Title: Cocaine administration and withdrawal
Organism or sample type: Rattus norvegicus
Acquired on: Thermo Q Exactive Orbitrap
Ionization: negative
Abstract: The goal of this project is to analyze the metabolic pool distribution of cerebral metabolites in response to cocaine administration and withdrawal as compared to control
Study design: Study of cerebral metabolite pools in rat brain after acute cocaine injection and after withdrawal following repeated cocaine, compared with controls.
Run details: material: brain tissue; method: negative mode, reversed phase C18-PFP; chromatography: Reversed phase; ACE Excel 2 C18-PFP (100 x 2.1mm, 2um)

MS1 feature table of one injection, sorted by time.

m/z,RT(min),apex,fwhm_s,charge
263.1,2.84,1.1e4,2,-
761.0,2.84,1.0e4,6,1
359.1,2.84,5.9e3,3,-
229.1,2.84,5.8e3,3,-
574.2,2.85,1.2e4,2,-
522.1,2.86,1.2e4,4,-
515.3,2.86,9.6e3,2,1
728.8,2.86,5.8e3,4,-
543.4,2.87,1.5e4,2,1
354.2,2.87,6.6e3,3,-
206.0,2.87,3.4e4,2,-
699.2,2.88,1.7e4,2,1
388.1,2.88,7.4e3,3,-
721.2,2.88,7.3e3,2,1
340.2,2.88,7.1e3,2,-
465.2,2.88,6.9e3,3,-
336.0,2.89,3.8e4,2,1
282.1,2.89,8.4e3,5,-
437.2,2.90,1.0e4,3,-
439.1,2.90,9.1e3,2,-
279.1,2.90,8.4e3,2,-
517.1,2.90,8.0e3,3,-
318.1,2.90,7.3e3,4,-
494.5,2.90,7.2e3,3,-
943.2,2.90,6.0e3,3,-
240.1,2.90,5.7e3,4,-
884.9,2.90,5.7e3,2,-
894.2,2.90,4.0e4,2,1
328.3,2.90,2.3e4,2,-
640.0,2.90,1.7e4,3,1
905.1,2.90,1.4e4,3,-
859.1,2.90,1.3e4,3,1
330.2,2.90,1.2e4,2,-
750.8,2.90,1.0e4,4,-
658.0,2.90,8.1e3,2,-
638.0,2.90,8.1e3,4,-
355.2,2.90,7.9e3,4,-
319.2,2.90,5.9e3,2,-
634.2,2.90,5.7e3,4,-
901.6,2.90,5.7e3,4,1
839.0,2.91,3.4e4,2,1
843.0,2.91,2.8e4,3,1
641.9,2.91,2.5e4,2,1
824.9,2.91,1.6e4,2,-
660.0,2.91,1.6e4,2,1
681.4,2.91,1.3e4,2,1
918.7,2.91,1.1e4,2,-
856.8,2.91,8.5e3,2,1
847.1,2.91,8.3e3,2,-
933.8,2.91,8.1e3,3,-
662.0,2.91,8.0e3,2,-
151.1,2.91,7.8e3,5,-
637.2,2.91,7.6e3,2,-
891.2,2.91,7.3e3,2,-
851.6,2.91,7.1e3,3,-
317.2,2.91,7.0e3,3,-
428.1,2.91,6.5e3,5,-
480.3,2.91,6.3e3,3,-
984.7,2.91,6.1e3,2,-
518.1,2.91,6.1e3,4,-
730.0,2.91,6.1e3,1,-
501.2,2.91,6.1e3,3,-
908.4,2.91,5.7e3,4,-
153.1,2.91,5.7e3,3,-
302.2,2.92,4.2e4,2,1
181.0,2.92,3.9e4,2,1
748.7,2.92,2.1e4,2,-
183.1,2.92,1.8e4,2,-
233.9,2.92,1.5e4,1,-
258.1,2.92,1.4e4,2,-
443.3,2.92,1.3e4,3,-
636.3,2.92,1.1e4,2,-
930.6,2.92,1.0e4,2,-
655.8,2.92,9.8e3,5,-
540.1,2.92,9.1e3,3,-
383.3,2.92,8.6e3,3,-
378.2,2.92,8.2e3,2,-
938.2,2.92,7.7e3,5,1
860.9,2.92,7.4e3,3,-
429.2,2.92,7.1e3,2,-
995.4,2.92,7.1e3,3,1
854.5,2.92,6.9e3,3,1
528.3,2.92,6.8e3,2,-
550.3,2.92,6.3e3,2,-
614.2,2.92,5.9e3,3,-
487.3,2.92,5.8e3,2,-
569.3,2.92,5.6e3,3,-
958.4,2.92,1.3e4,2,-
573.1,2.92,1.2e4,3,-
849.9,2.92,1.2e4,4,-
438.2,2.92,1.1e4,3,-
642.8,2.92,1.0e4,2,1
958.9,2.92,1.0e4,3,1
638.5,2.92,9.8e3,2,-
574.3,2.92,7.7e3,2,-
479.2,2.92,7.3e3,2,-
243.6,2.92,7.1e3,2,-
639.2,2.92,7.1e3,3,-
865.9,2.92,7.0e3,2,-
833.8,2.92,7.0e3,3,-
549.2,2.92,6.8e3,4,-
283.3,2.92,6.3e3,4,-
178.2,2.92,5.9e3,3,-
578.1,2.92,5.8e3,2,-
779.9,2.92,5.7e3,2,-
445.9,2.93,4.1e4,2,1
558.2,2.93,2.3e4,2,-
956.9,2.93,1.8e4,2,-
780.7,2.93,1.0e4,3,-
615.0,2.93,1.0e4,2,1
535.0,2.93,8.3e3,2,-
161.1,2.93,6.8e3,4,-
804.0,2.93,6.3e3,5,-
846.4,2.93,6.3e3,4,-
755.9,2.93,6.1e3,4,-
665.1,2.93,6.1e3,4,-
581.1,2.94,2.2e4,3,1
270.0,2.94,1.9e4,4,-
583.1,2.94,1.7e4,3,1
732.0,2.94,1.5e4,3,1
909.3,2.94,1.1e4,2,1
560.3,2.94,1.0e4,3,-
466.1,2.94,8.8e3,3,-
585.2,2.94,7.3e3,3,1
980.6,2.94,7.2e3,3,-
610.0,2.94,7.2e3,1,-
756.4,2.94,6.7e3,4,-
735.0,2.94,6.5e3,4,-
852.1,2.94,5.7e3,2,-
757.6,2.94,5.7e3,5,-
628.2,2.94,1.3e4,2,-
849.1,2.94,8.7e3,3,-
293.3,2.94,6.5e3,3,1
967.2,2.94,6.3e3,5,1
966.2,2.94,6.1e3,3,-
653.7,2.94,5.8e3,1,-
343.1,2.94,5.8e3,6,-
827.0,2.94,5.7e3,6,-
888.7,2.95,1.1e4,3,1
630.2,2.95,8.1e3,3,1
989.8,2.95,6.2e3,3,-
745.2,2.96,3.4e4,3,1
991.3,2.96,3.1e4,4,1
747.1,2.96,1.2e4,4,-
787.0,2.96,7.2e3,4,1
381.9,2.97,2.1e4,3,-
458.0,2.97,7.5e3,5,-
384.1,2.98,9.1e3,3,1
981.7,2.98,7.0e3,5,-
604.0,2.98,6.8e3,3,-
764.9,2.98,1.6e4,2,1
767.0,2.98,8.9e3,3,-
768.1,2.98,7.7e3,2,-
312.1,2.98,6.6e3,3,1
758.1,3.00,1.2e4,1,-
642.4,3.00,1.1e4,2,1
486.2,3.00,7.0e3,7,-
668.6,3.00,5.9e3,2,-
504.3,3.00,5.8e3,2,-
737.9,3.00,2.9e4,2,1
735.3,3.00,1.2e4,4,-
705.0,3.00,1.2e4,2,1
574.1,3.00,9.8e3,3,-
760.2,3.00,7.4e3,3,-
557.3,3.00,7.0e3,2,-
788.8,3.00,6.3e3,2,-
775.2,3.01,2.0e4,2,1
241.2,3.01,1.9e4,2,-
287.1,3.01,1.6e4,2,1
903.6,3.01,1.3e4,3,1
271.1,3.01,1.2e4,2,-
848.8,3.01,9.4e3,2,1
411.2,3.01,7.2e3,2,-
242.2,3.01,5.9e3,3,-
377.2,3.02,2.3e4,2,1
770.5,3.02,1.5e4,3,1
350.1,3.03,2.6e4,2,1
397.1,3.03,2.1e4,4,1
846.9,3.03,1.7e4,2,1
726.1,3.03,1.6e4,2,1
472.3,3.03,1.3e4,3,1
820.4,3.03,1.3e4,2,1
795.1,3.03,1.0e4,4,1
656.3,3.03,6.9e3,5,-
338.4,3.03,6.8e3,3,-
797.1,3.03,5.8e3,3,-
903.9,3.03,5.6e3,6,-
921.7,3.04,3.1e4,2,-
471.2,3.04,2.2e4,2,-
253.2,3.04,1.6e4,2,-
465.2,3.04,9.4e3,2,-
746.7,3.04,5.6e3,5,-
713.4,3.05,6.4e3,3,1
504.3,3.05,5.9e3,2,1
891.1,3.06,5.6e3,3,1
373.0,3.07,2.2e4,3,1
314.2,3.07,1.2e4,2,1
890.8,3.07,5.7e3,4,-
283.2,3.08,3.0e4,2,1
471.3,3.08,2.0e4,2,-
982.0,3.08,8.5e3,2,-
395.2,3.08,5.7e3,3,1
531.0,3.09,2.0e4,2,1
970.7,3.09,1.3e4,4,1
442.2,3.09,1.0e4,3,-
530.4,3.09,6.1e3,3,-
224.1,3.09,8.3e3,2,-
558.7,3.10,7.5e3,3,-
739.4,3.10,6.8e3,3,-
887.5,3.11,8.7e3,2,-
641.3,3.11,5.6e3,7,-
803.0,3.13,1.3e4,2,1
847.7,3.13,5.8e3,2,-
789.8,3.13,7.7e3,4,1
300.2,3.13,7.1e3,3,-
619.4,3.14,4.3e4,3,1
507.0,3.14,4.3e4,2,1
484.2,3.14,4.0e4,2,-
756.0,3.14,2.6e4,2,1
629.9,3.14,1.8e4,2,1
627.8,3.14,1.6e4,1,1
229.2,3.14,1.4e4,2,-
322.1,3.14,1.3e4,2,-
793.9,3.14,1.1e4,3,-
468.4,3.14,1.1e4,2,-
791.9,3.14,8.2e3,4,-
385.1,3.14,7.2e3,2,-
770.0,3.14,6.3e3,3,-
325.3,3.14,6.0e3,4,-
312.2,3.14,5.8e3,4,-
802.1,3.14,5.6e3,3,-
190.0,3.14,5.6e3,2,-
511.0,3.15,4.0e4,3,1
775.8,3.15,1.5e4,3,1
750.0,3.15,1.5e4,3,1
997.8,3.15,1.4e4,3,-
771.9,3.15,1.0e4,2,-
474.3,3.15,9.1e3,2,-
775.0,3.15,8.5e3,3,-
873.4,3.15,8.3e3,3,-
525.0,3.15,7.6e3,4,-
959.5,3.15,7.5e3,3,-
443.1,3.15,7.1e3,3,-
422.1,3.15,7.0e3,2,-
627.3,3.15,6.8e3,2,-
167.1,3.15,6.6e3,7,-
527.0,3.15,1.4e4,4,-
794.9,3.15,1.3e4,3,1
328.0,3.15,1.0e4,4,1
792.9,3.15,8.6e3,4,-
526.2,3.15,7.6e3,3,-
632.9,3.15,6.3e3,3,1
280.0,3.15,6.0e3,2,-
361.2,3.15,5.8e3,5,-
994.7,3.16,2.1e4,2,1
326.0,3.16,1.3e4,4,-
354.2,3.17,8.4e3,3,-
951.2,3.18,7.3e3,2,-
605.1,3.18,6.5e3,3,1
431.2,3.19,1.0e4,2,-
223.1,3.19,7.6e3,4,-
882.1,3.19,6.0e3,5,-
871.3,3.19,5.8e3,5,-
361.0,3.20,7.2e3,4,-
974.8,3.22,7.8e3,2,-
946.4,3.23,1.1e4,3,1
285.2,3.23,9.9e3,2,1
158.1,3.23,8.4e3,3,-
988.4,3.23,6.7e3,9,1
739.8,3.23,6.5e3,2,-
321.1,3.23,6.1e3,3,-
488.2,3.24,9.9e3,2,1
946.6,3.24,6.6e3,3,1
965.4,3.25,1.1e4,4,1
376.2,3.25,7.1e3,3,-
952.3,3.26,7.4e3,2,-
926.8,3.26,5.9e3,4,-
695.0,3.26,1.7e4,2,-
320.0,3.26,8.1e3,2,-
556.1,3.26,7.0e3,4,1
391.2,3.26,5.9e3,5,-
963.5,3.27,1.1e4,4,-
403.2,3.27,6.6e3,3,-
741.8,3.27,6.4e3,4,1
675.1,3.28,1.1e4,2,-
359.1,3.28,1.0e4,2,-
844.3,3.28,7.7e3,4,1
676.2,3.28,7.6e3,2,1
832.8,3.28,7.1e3,2,-
943.4,3.28,5.8e3,4,1
801.0,3.29,2.4e4,2,1
958.7,3.30,8.4e3,3,-
812.8,3.30,5.6e3,4,-
787.5,3.30,9.5e3,5,-
745.9,3.30,8.4e3,2,-
341.2,3.30,6.7e3,3,-
197.1,3.31,8.0e3,3,-
322.2,3.31,6.1e3,2,-
784.3,3.31,6.1e3,6,-
787.1,3.32,7.2e3,4,-
590.4,3.32,6.6e3,3,-
476.3,3.34,1.1e4,1,1
243.1,3.34,1.0e4,2,-
780.4,3.34,1.0e4,3,1
816.2,3.34,1.2e4,3,1
815.4,3.34,9.9e3,2,-
986.6,3.34,9.4e3,3,-
826.7,3.34,6.2e3,5,-
868.6,3.36,8.3e3,3,1
350.2,3.37,3.4e4,2,1
304.1,3.37,2.3e4,2,1
405.3,3.37,1.0e4,2,1
493.4,3.37,7.8e3,2,1
372.2,3.37,5.7e3,3,-
359.3,3.38,6.4e3,4,-
723.5,3.38,6.1e3,2,1
292.2,3.39,2.1e4,2,1
431.2,3.39,1.9e4,2,1
796.6,3.39,1.8e4,3,1
190.0,3.40,1.9e4,2,1
460.3,3.40,1.2e4,2,1
578.6,3.40,7.7e3,3,1
322.2,3.41,1.2e4,2,-
323.2,3.41,5.7e3,3,-
605.1,3.42,8.7e3,3,1
488.3,3.42,8.6e3,2,1
965.7,3.42,7.7e3,2,-
935.3,3.42,4.3e4,2,1
946.3,3.42,1.1e4,3,-
957.2,3.42,8.6e3,3,1
329.2,3.42,8.3e3,5,-
787.6,3.43,7.6e3,2,-
201.1,3.43,7.1e3,2,-
815.3,3.43,6.5e3,2,-
324.3,3.44,1.6e4,3,1
281.2,3.44,1.2e4,3,-
783.2,3.44,9.8e3,3,1
988.3,3.44,6.2e3,4,-
750.3,3.45,7.0e3,3,-
774.0,3.46,2.9e4,2,-
948.1,3.46,1.1e4,3,-
752.4,3.46,1.0e4,4,1
995.6,3.46,6.2e3,5,1
947.2,3.46,5.6e3,4,-
925.5,3.47,3.3e4,2,-
952.0,3.47,2.6e4,2,1
850.6,3.47,2.4e4,3,1
978.4,3.47,1.6e4,2,-
989.8,3.47,1.4e4,3,1
381.3,3.47,1.0e4,2,1
944.9,3.47,8.8e3,2,-
927.3,3.47,7.8e3,5,-
916.5,3.47,7.3e3,2,-
994.4,3.47,6.0e3,2,-
659.8,3.47,2.6e4,2,-
906.2,3.47,2.5e4,2,1
851.0,3.47,1.7e4,3,-
944.0,3.47,8.8e3,4,-
577.4,3.47,8.2e3,2,-
611.4,3.47,7.7e3,3,1
763.7,3.47,5.8e3,5,1
905.8,3.48,7.7e3,4,-
917.5,3.48,6.9e3,4,-
443.4,3.48,6.6e3,3,-
932.7,3.48,5.9e3,3,-
792.1,3.49,1.5e4,2,-
386.3,3.49,1.3e4,2,1
724.6,3.49,6.1e3,4,-
727.4,3.50,7.1e3,4,-
651.4,3.50,6.0e3,3,-
350.2,3.51,5.6e3,2,-
774.5,3.51,1.1e4,1,-
759.3,3.51,9.4e3,3,-
328.4,3.51,7.5e3,3,-
323.2,3.51,7.2e3,3,-
144.2,3.51,6.0e3,2,-
195.1,3.52,8.5e3,3,-
622.3,3.52,5.8e3,3,-
372.2,3.53,7.5e3,2,-
238.9,3.53,7.4e3,4,1
801.9,3.53,6.1e3,3,-
849.4,3.54,1.0e4,3,-
207.1,3.54,9.8e3,2,-
415.3,3.54,7.3e3,2,-
739.4,3.54,6.4e3,2,-
654.4,3.54,5.9e3,4,1
872.8,3.55,1.6e4,3,1
708.4,3.55,1.4e4,3,1
375.1,3.55,9.8e3,2,-
922.2,3.55,1.0e4,3,-
431.4,3.55,6.8e3,2,1
900.7,3.56,1.7e4,3,1
769.6,3.56,7.5e3,2,-
718.8,3.56,7.1e3,2,1
159.1,3.57,6.8e3,2,-
598.3,3.58,1.3e4,2,-
997.5,3.58,1.3e4,2,-
903.4,3.58,6.2e3,4,-
748.1,3.59,2.4e4,2,-
799.5,3.59,1.1e4,2,-
